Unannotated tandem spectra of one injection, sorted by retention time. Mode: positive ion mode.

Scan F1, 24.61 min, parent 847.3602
Mass	RelativeIntensity
832.9832	45
717.2551	275
715.2595	64
642.4973	47
608.7830	44
488.4781	42
369.1791	73
284.8052	44
209.0503	240
195.0345	516
185.0760	99
184.0722	1000
151.9604	43
119.1429	47
116.9673	752

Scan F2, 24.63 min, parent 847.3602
Mass	RelativeIntensity
829.4371	228
815.3864	260
811.6829	63
787.6504	47
760.5610	47
729.5864	119
717.3895	212
662.7029	251
653.3160	1000
641.2997	138
565.4025	46
447.1565	56
383.2405	80
369.1595	259
208.9854	151
194.9201	502
183.9869	68

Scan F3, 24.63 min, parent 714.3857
Mass	RelativeIntensity
669.3271	1000
613.2648	509
557.2029	87
369.1806	162
184.0720	42

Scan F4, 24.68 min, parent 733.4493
Mass	RelativeIntensity
716.5988	99
715.4868	117
184.9714	191
183.9873	1000

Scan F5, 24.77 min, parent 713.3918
Mass	RelativeIntensity
695.3890	73
655.3754	1000
654.2192	216
615.5831	79
371.2539	44
370.1687	61

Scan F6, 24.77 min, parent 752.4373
Mass	RelativeIntensity
447.1670	271
389.3036	52
369.1809	1000
184.0724	208
181.0256	60
146.9810	51
100.1118	240

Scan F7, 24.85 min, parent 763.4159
Mass	RelativeIntensity
745.7354	105
703.4785	46
578.5529	1000
577.6013	107
184.0154	224

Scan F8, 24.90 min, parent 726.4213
Mass	RelativeIntensity
708.5750	61
667.5764	148
653.3228	1000
628.6182	88
369.2319	163

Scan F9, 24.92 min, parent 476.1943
Mass	RelativeIntensity
459.2136	1000
457.7451	95
443.1108	86
431.3377	43
420.2213	52
413.3817	48
371.1389	106
369.1278	332
295.1237	42
221.0676	83

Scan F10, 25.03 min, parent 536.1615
Mass	RelativeIntensity
415.0344	402
359.0266	141
344.9744	267
341.0163	101
326.9637	68
318.1429	159
299.0601	1000
281.0496	791
239.0936	55
225.0415	55
223.0621	105
221.0827	123
167.0543	120
149.0440	570

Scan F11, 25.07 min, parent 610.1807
Mass	RelativeIntensity
418.9930	58
415.0341	92
400.9824	106
355.0675	1000
344.9739	50
299.0597	188
285.0079	280
281.0493	142
266.9970	44
239.0932	116
221.0828	269
149.0439	165

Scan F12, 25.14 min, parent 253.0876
Mass	RelativeIntensity
236.0370	67
235.1354	1000
225.2118	90
217.1770	165
210.9729	824
207.1894	138
197.1840	113
195.0708	636
193.0276	180
168.8745	67
165.1955	49
139.0716	41

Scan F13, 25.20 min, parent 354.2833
Mass	RelativeIntensity
337.2539	295
336.4079	98
284.9814	43
267.0068	594
175.0835	728
103.0876	1000

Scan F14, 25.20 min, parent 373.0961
Mass	RelativeIntensity
357.0652	751
301.0573	59
287.0049	1000
286.0079	178
285.0083	286
284.2652	47
283.2614	227
283.0461	58
268.9942	179
197.0406	48
196.0380	51
195.0343	40

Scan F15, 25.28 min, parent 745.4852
Mass	RelativeIntensity
191.1417	1000
184.0719	222
163.1465	43
149.0949	65
135.0796	141

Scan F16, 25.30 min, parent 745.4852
Mass	RelativeIntensity
728.8021	63
727.4423	154
700.4628	954
699.7545	141
686.8099	83
647.6207	65
645.2941	45
644.2880	1000
604.6362	110
588.2500	432
560.5223	44
555.3411	52
532.2928	342
508.3166	94
466.3548	92
410.1374	318
325.1517	66
269.1107	46
191.0623	748
183.9614	49

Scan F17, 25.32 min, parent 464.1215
Mass	RelativeIntensity
446.3629	902
445.3641	1000
411.9340	361
361.0220	499
203.8800	360
171.1359	653
123.0805	452
109.1002	540
100.1113	806
97.1007	325
95.0851	522

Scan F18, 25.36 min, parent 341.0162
Mass	RelativeIntensity
326.0210	180
324.9701	479
324.1996	188
323.1827	1000
322.1941	265
313.1736	72
305.2190	170
299.2195	273
296.2528	153
295.2017	189
285.2756	132
281.2684	716
267.2485	223
263.2769	74
253.0761	135
249.1412	64
235.0836	118
229.1150	117
211.0964	116
209.0876	63
183.1451	66
111.0984	108

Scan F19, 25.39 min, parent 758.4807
Mass	RelativeIntensity
741.3434	44
740.4744	80
699.5729	131
698.5090	112
573.6879	41
503.0659	419
429.1655	193
415.0229	42
355.1411	47
341.0790	48
281.0080	304
183.9978	1000

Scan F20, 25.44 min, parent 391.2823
Mass	RelativeIntensity
373.3021	100
279.1217	1000
261.1054	212
167.0321	202
148.9446	872
113.1103	307

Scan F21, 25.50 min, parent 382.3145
Mass	RelativeIntensity
365.3672	156
364.3200	576
347.3172	52
346.2255	103
337.2974	470
324.2871	44
322.1656	54
319.2474	71
308.1363	42
175.1111	543
103.0500	1000

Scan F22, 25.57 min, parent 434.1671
Mass	RelativeIntensity
416.9764	326
385.7249	44
385.0821	1000
237.0518	295

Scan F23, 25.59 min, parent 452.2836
Mass	RelativeIntensity
435.3032	301
434.2581	465
417.3683	50
416.1808	64
408.3020	43
407.1909	1000
392.2772	70
389.2888	151
258.2809	77

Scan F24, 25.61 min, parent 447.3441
Mass	RelativeIntensity
431.0924	1000
430.3490	58
429.2843	126
343.0845	57
307.1101	140
289.1013	368
141.0564	261
99.0889	44
85.0642	59

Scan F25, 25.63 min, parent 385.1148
Mass	RelativeIntensity
324.3243	238
299.0600	234
297.0446	45
281.0496	197
237.0779	57
181.0700	276
163.0595	1000
149.0440	140

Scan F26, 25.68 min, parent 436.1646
Mass	RelativeIntensity
239.0744	1000
238.0787	305
237.0776	766
179.1158	41
165.0557	58
163.0593	137
100.1116	438
98.9844	62

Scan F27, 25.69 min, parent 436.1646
Mass	RelativeIntensity
419.1510	256
417.4210	48
391.2845	318
387.1190	1000
239.0534	179
238.0794	40
237.0387	114

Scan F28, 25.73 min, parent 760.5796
Mass	RelativeIntensity
742.6097	120
575.6345	441
520.3250	43
505.2407	105
431.0599	41
282.9938	41
281.0728	79
184.9871	44
184.0098	1000

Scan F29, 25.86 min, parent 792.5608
Mass	RelativeIntensity
509.1992	273
466.2364	58
465.2308	302
191.1422	130
184.0721	1000
124.9998	43
124.9367	77
95.0856	55

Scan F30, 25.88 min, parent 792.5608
Mass	RelativeIntensity
774.6479	104
761.5640	48
745.6034	41
716.4700	90
651.5749	148
607.6193	1000
606.6013	169
605.5427	141

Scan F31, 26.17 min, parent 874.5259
Mass	RelativeIntensity
857.7540	45
856.6469	539
842.7336	42
838.6527	89
816.5592	49
815.5573	66
814.6364	55
787.5299	521
776.6458	51
773.5518	58
760.5454	61
756.7152	66
754.6691	100
702.3031	61
689.6548	1000
687.8140	49
671.6880	50
590.2790	50
184.0358	69

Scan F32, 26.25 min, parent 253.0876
Mass	RelativeIntensity
236.1057	43
235.1264	1000
225.2246	48
217.1577	220
210.9945	833
209.0992	59
197.1612	52
196.1976	42
195.0443	569
192.9853	146
169.0214	84
151.1436	71
123.0624	63

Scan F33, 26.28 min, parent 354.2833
Mass	RelativeIntensity
337.2749	363
309.2755	47
266.9662	577
175.0665	755
103.0640	1000

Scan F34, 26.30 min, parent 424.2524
Mass	RelativeIntensity
406.2552	517
323.1710	447
310.9205	1000
302.2788	469
268.0016	575
248.1815	402
198.0869	481
109.1008	507
101.0596	549
100.1113	895

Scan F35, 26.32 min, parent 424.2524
Mass	RelativeIntensity
407.3354	594
406.4587	1000
405.6940	223
389.3177	77
388.4353	111
379.3952	561
368.3672	43
366.3521	78
364.3641	141
363.4482	60
361.3195	138
350.3597	92
343.2065	42
324.2932	63
303.2946	78
297.1900	49
294.1894	76
287.2239	40
268.1956	44
234.2017	43
185.1304	46
164.1931	50

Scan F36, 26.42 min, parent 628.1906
Mass	RelativeIntensity
611.3317	128
610.4597	179
609.4149	54
593.1036	348
565.4619	56
445.2213	348
389.1230	49
371.0726	916
355.0455	259
342.2778	333
341.2787	1000
269.2481	55
223.0234	326
206.9967	63

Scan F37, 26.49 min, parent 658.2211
Mass	RelativeIntensity
595.1183	365
447.1340	482
446.2025	151
445.1415	129
373.0754	1000
372.0920	370
371.1052	594
357.0623	305
356.0492	165
355.0483	196
224.9374	153
223.9779	97
223.0210	234
208.9484	44
206.9989	86

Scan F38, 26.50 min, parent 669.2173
Mass	RelativeIntensity
651.0952	835
639.4380	180
633.7236	217
624.5292	283
613.3529	1000
611.2454	543
609.4055	565
605.6774	392
593.4363	241
571.4827	490
564.5665	179
554.4906	168
549.5353	207
539.2889	162
507.8928	167
484.4788	650
462.3286	177
436.4131	144
402.1091	186
381.2901	150
369.4428	196
311.3038	177

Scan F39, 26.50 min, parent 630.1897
Mass	RelativeIntensity
613.3445	176
612.4589	213
595.1416	755
447.1481	395
446.3131	153
445.1969	114
391.1300	90
378.0854	64
374.2969	44
373.1281	1000
372.1411	424
371.1796	524
357.1039	244
356.0767	102
355.1612	78
343.1829	45
342.2858	67
225.0793	192
223.8826	128
223.0278	410
208.0762	56
207.0785	77

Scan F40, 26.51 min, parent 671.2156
Mass	RelativeIntensity
654.4276	379
653.4998	1000
652.6268	212
614.5038	151
613.4235	297
611.4360	389
610.8320	182
607.5188	311
596.9695	152
583.4739	150
573.5442	956
557.1439	176
551.6946	154
449.0180	231
430.1380	218
423.2358	141
401.3383	155
371.3491	149
334.3186	161
309.2950	158
295.1455	243
283.1916	200

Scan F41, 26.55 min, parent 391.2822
Mass	RelativeIntensity
373.3336	99
279.1054	1000
260.9857	334
250.9729	50
233.0872	103
166.9554	187
148.9468	876
141.0349	54
113.0790	407
71.0938	127

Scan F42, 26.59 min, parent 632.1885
Mass	RelativeIntensity
615.3716	388
614.5752	508
613.4519	310
597.2194	1000
596.1796	157
569.4366	137
449.1341	393
448.2922	274
447.1668	405
446.2547	117
392.4138	156
375.1452	575
374.1602	494
373.1880	852
371.0615	169
359.1001	129
357.1000	307
225.1426	339
224.0114	253
223.0225	308
208.0640	108
207.0502	133

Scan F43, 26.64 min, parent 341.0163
Mass	RelativeIntensity
326.0819	193
325.0352	553
324.3447	93
323.3196	428
305.2179	108
304.3504	67
299.2840	110
296.3131	78
295.2623	49
285.2924	1000
283.1930	80
281.2168	416
267.1873	588
249.3049	124
209.1326	123
193.1922	83
179.1512	54
151.1850	71
137.1344	131
123.1356	189
109.1204	249
95.1137	374

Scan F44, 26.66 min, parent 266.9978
Mass	RelativeIntensity
266.9975	1000
251.9745	8
250.9654	20
249.1820	5
236.9419	6
169.0850	8
123.0791	7
116.9673	6
98.9840	8

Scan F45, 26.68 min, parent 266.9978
Mass	RelativeIntensity
250.9964	51
250.2109	150
249.1559	1000
248.2303	194
239.2020	78
231.2412	207
225.1887	90
221.2010	78
211.0648	315
209.1560	74
207.1649	100
203.1704	65
193.1001	72
191.1956	58
179.0599	60
169.1374	250
165.1882	82
160.9897	44
155.1192	67
151.1957	46
123.0606	190
99.0776	52

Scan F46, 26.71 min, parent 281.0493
Mass	RelativeIntensity
281.0495	1000
266.9976	28
265.0180	117
263.1760	5
254.9631	7
241.0354	12
225.0412	11
95.0848	7

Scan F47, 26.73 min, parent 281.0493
Mass	RelativeIntensity
264.2983	69
263.2442	1000
262.1673	103
245.2645	189
239.0131	274
235.2959	99
223.1272	218
221.1487	63
192.8590	45
165.0932	40
151.0085	55
109.1152	42

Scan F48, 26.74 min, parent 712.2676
Mass	RelativeIntensity
703.0349	153
694.6289	1000
667.6470	252
666.6512	190
654.4886	220
652.5646	215
649.4651	534
631.3588	135
625.4292	310
617.3064	133
614.6051	781
613.5033	385
595.2649	157
576.3190	125
571.4139	244
570.3893	127
544.4827	128
528.4327	131
527.3199	123
526.2118	117
372.1578	158
326.1942	118

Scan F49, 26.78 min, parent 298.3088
Mass	RelativeIntensity
282.1215	213
281.1411	354
280.2247	1000
263.3182	80
256.1375	97
254.0959	110
253.1646	382
252.2855	66
240.2367	40
239.2330	107
238.1625	46
179.1003	57
172.1629	50

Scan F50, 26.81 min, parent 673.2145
Mass	RelativeIntensity
656.4716	599
655.4899	1000
654.5779	375
638.5117	600
637.5898	163
628.6973	134
627.8727	330
615.6355	234
614.8994	122
613.4907	228
599.5209	146
575.5465	330
574.6195	477
552.5088	167
547.2656	163
488.5182	133
484.5763	250
479.3698	197
399.3700	221
383.1718	126
382.2339	131
381.3354	179

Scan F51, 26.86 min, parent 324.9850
Mass	RelativeIntensity
308.1892	94
307.2016	1000
306.2682	164
293.1724	50
289.3215	158
283.9813	46
283.1786	61
281.1467	46
280.1276	77
279.2284	123
269.1797	41
267.1539	150
265.2733	144
263.1592	43
261.2026	61
251.1837	121
243.0928	42
223.0620	41
109.0827	41

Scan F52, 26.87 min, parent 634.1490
Mass	RelativeIntensity
617.4319	1000
616.4982	489
615.5333	395
536.4839	238

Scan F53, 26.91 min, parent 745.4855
Mass	RelativeIntensity
465.2370	59
461.1970	101
447.9682	45
393.9115	44
378.8871	51
335.2473	41
301.9098	50
275.3286	49
234.0054	48
223.1293	44
219.1727	330
200.2320	48
185.0758	91
184.0719	1000
169.1656	44

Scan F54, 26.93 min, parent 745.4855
Mass	RelativeIntensity
728.4915	438
727.5446	184
672.4569	96
671.5648	44
604.6594	63
219.0994	1000
203.0859	60

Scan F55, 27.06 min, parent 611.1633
Mass	RelativeIntensity
420.9904	67
417.0314	116
402.9809	161
357.0652	1000
356.0687	333
355.0676	585
344.9774	58
311.2935	80
301.0565	144
300.0633	73
299.0602	194
287.0049	278
286.0079	91
285.0083	256
283.0457	98
281.0497	159
239.0933	164
227.1623	79
223.0782	113
222.0829	75
221.0827	297
149.0439	222

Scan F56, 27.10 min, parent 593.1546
Mass	RelativeIntensity
585.1032	399
576.6787	358
575.5348	1000
574.5586	547
557.6718	169
548.5801	244
547.6122	160
537.3549	224
535.4745	256
533.3970	269
530.6617	143
519.4714	131
511.3260	169
506.3781	217
495.5021	121
463.3884	136
461.3618	122
399.2933	241
387.2721	131
355.1315	205
271.2040	188
194.9851	396

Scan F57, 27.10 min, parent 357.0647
Mass	RelativeIntensity
357.0656	1000
299.0423	21
287.0050	373
286.0081	76
285.0080	103
270.9746	17
268.9940	54
266.9977	21

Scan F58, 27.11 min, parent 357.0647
Mass	RelativeIntensity
340.8374	133
339.1086	144
312.3117	43
299.0890	170
297.2784	62
286.9663	81
283.2650	44
269.9024	52
269.0226	1000
267.9475	136
267.0146	233
245.1609	328
227.2198	84
132.9927	95
115.1251	127

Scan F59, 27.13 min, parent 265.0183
Mass	RelativeIntensity
247.9849	46
247.1441	1000
246.1709	46
237.2455	94
229.2532	78
219.1765	80
209.1222	68
207.0652	100
205.2273	135
177.1623	121
169.0613	42
165.1272	69
151.1522	78
149.0911	49
139.1106	58
127.1020	46
125.0673	49

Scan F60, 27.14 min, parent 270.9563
Mass	RelativeIntensity
159.1566	105
158.1530	1000

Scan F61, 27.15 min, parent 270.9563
Mass	RelativeIntensity
254.1798	106
253.2831	1000
239.2315	74
236.2323	66
235.2691	114
229.1335	151
227.1408	53
215.0443	73
214.1916	60
211.0788	303
197.0506	205
191.0618	67
189.8879	47
175.2212	55
172.1551	46
159.0981	499
153.1005	62
139.1060	41
125.0644	95

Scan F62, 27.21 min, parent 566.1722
Mass	RelativeIntensity
549.3601	286
548.2233	888
530.5052	69
522.2171	77
521.2224	1000
519.7826	82
508.4322	139
506.4451	112
503.1794	204
485.4958	80
478.0605	111
468.4150	120
461.1739	159
425.0493	87
389.3471	73
372.1203	193
371.1316	95
311.2108	74
299.0038	222
297.1169	145
281.1863	240
222.9817	119

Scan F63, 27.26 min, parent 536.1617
Mass	RelativeIntensity
415.0343	141
359.0268	140
344.9743	377
341.0159	95
326.9642	101
299.0601	1000
281.0496	776
239.0934	62
225.0413	102
223.0621	93
221.0829	120
167.0543	147
149.0440	728
147.0646	44

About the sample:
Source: Mus musculus
Acquired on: LTQ Orbitrap Velos Pro
Material: lung
Time: 1 days
Method: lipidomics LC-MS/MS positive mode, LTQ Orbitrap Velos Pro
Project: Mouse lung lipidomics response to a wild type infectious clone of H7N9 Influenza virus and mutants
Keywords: omics, lipidomics, H7N9
